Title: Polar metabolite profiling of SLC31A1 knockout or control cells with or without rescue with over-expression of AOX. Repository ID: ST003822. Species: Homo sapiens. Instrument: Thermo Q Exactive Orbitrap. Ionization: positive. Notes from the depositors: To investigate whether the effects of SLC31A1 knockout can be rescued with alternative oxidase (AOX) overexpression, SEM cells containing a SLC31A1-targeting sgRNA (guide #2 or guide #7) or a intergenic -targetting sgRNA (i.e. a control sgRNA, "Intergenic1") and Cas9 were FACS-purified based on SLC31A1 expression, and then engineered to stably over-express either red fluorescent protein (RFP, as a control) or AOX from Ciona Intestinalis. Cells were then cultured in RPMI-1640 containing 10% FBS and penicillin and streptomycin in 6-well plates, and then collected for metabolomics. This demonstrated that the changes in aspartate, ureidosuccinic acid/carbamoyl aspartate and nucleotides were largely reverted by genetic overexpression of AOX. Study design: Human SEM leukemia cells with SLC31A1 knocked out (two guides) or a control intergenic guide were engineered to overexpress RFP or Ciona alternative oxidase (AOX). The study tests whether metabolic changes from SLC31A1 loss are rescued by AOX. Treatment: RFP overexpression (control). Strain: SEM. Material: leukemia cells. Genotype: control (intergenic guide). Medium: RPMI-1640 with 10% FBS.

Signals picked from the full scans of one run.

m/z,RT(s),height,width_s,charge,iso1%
118.123,381,6.2e6,16,1,7
100.112,383,3.9e5,97,1,7
134.081,390,1.4e6,23,1,6
351.009,392,6.8e5,66,-,-
168.011,393,4.7e5,75,1,9
158.154,401,1.0e6,20,1,10
814.928,402,1.6e6,57,1,34
418.960,404,1.5e6,60,-,-
203.139,404,4.1e5,24,1,11
165.051,405,5.3e5,33,-,-
367.004,408,5.1e5,9,-,-
116.071,410,6.7e6,4,-,-
222.097,410,6.2e6,16,1,9
257.077,410,1.4e6,12,1,12
139.050,410,9.9e5,15,1,6
130.050,410,4.7e5,13,-,-
204.087,410,4.7e5,16,-,-
157.061,410,4.5e5,13,-,-
182.048,410,4.2e5,10,-,-
275.087,411,6.0e5,27,1,11
387.102,411,4.1e5,16,1,20
282.083,411,4.0e5,16,1,13
303.081,411,3.9e5,12,1,15
118.086,413,5.2e6,15,1,6
124.100,413,3.6e6,13,-,-
77.091,413,9.1e5,13,-,-
72.081,413,6.6e5,13,-,-
117.074,414,2.3e6,6,-,-
170.092,414,1.9e6,16,1,8
88.112,414,5.0e5,27,-,-
124.087,416,4.4e5,36,-,-
202.071,417,1.6e6,22,1,9
116.066,417,4.7e5,7,-,-
322.076,417,4.1e5,81,1,14
184.060,419,1.0e6,16,1,6
156.102,420,4.7e5,18,1,10
257.186,420,4.3e5,15,1,17
157.097,420,3.8e5,19,-,-
171.149,421,1.0e6,349,-,-
116.076,421,3.7e5,15,-,-
378.138,423,9.7e6,15,1,19
384.152,423,1.2e6,15,-,-
321.128,423,3.8e5,28,1,19
116.071,424,1.1e8,19,1,5
122.084,424,1.4e7,18,-,-
117.074,424,6.4e6,12,1,2
70.065,424,2.8e6,18,1,7
75.075,424,7.0e5,18,-,-
74.096,424,4.9e5,34,-,-
121.081,424,4.8e5,18,-,-
263.076,426,3.6e7,24,1,11
245.065,426,1.1e7,22,1,11
115.039,426,7.8e5,10,-,-
144.982,426,6.5e5,154,-,-
234.097,426,4.2e5,99,1,19
227.055,427,6.3e5,24,-,-
102.055,427,6.3e5,9,-,-
197.045,427,5.3e5,22,1,10
247.092,429,4.9e5,21,-,-
115.039,430,7.8e5,15,1,7
230.186,430,4.7e5,22,1,14
555.110,430,3.8e5,18,1,25
88.076,432,4.3e5,816,-,-
117.074,433,2.4e6,7,-,-
182.081,435,1.2e7,15,1,9
136.076,435,3.6e6,17,1,8
165.055,435,3.0e6,15,1,10
285.058,435,1.9e6,33,-,-
444.149,435,1.0e6,14,1,20
123.044,435,9.7e5,15,1,8
191.105,435,7.7e5,15,-,-
127.076,435,7.7e5,14,-,-
221.113,435,6.2e5,48,1,12
119.049,435,4.4e5,17,-,-
347.096,435,3.9e5,80,-,-
192.108,436,1.3e7,15,-,-
174.085,436,2.9e6,15,-,-
145.100,436,2.8e6,15,-,-
130.068,436,1.1e6,15,-,-
454.176,436,1.0e6,15,1,12
262.092,436,7.7e5,24,1,18
225.072,436,5.7e5,69,1,9
156.075,436,5.3e5,15,-,-
256.093,438,4.9e5,18,1,10
189.087,439,8.6e5,17,1,9
171.076,441,4.3e5,17,-,-
206.102,447,5.7e5,21,1,8
230.027,448,9.3e5,38,1,7
280.102,450,5.4e5,38,1,13
162.113,453,6.5e6,15,1,8
120.066,453,1.9e6,48,-,-
252.108,453,7.8e5,57,-,-
274.103,458,5.6e5,17,1,13
146.118,459,2.2e6,17,1,6
375.091,467,9.7e5,57,1,16
249.108,468,8.2e5,15,1,9
175.108,470,1.4e6,17,1,6
359.038,470,3.8e5,9,-,-
203.066,471,5.3e6,12,1,7
185.056,471,2.0e6,12,1,7
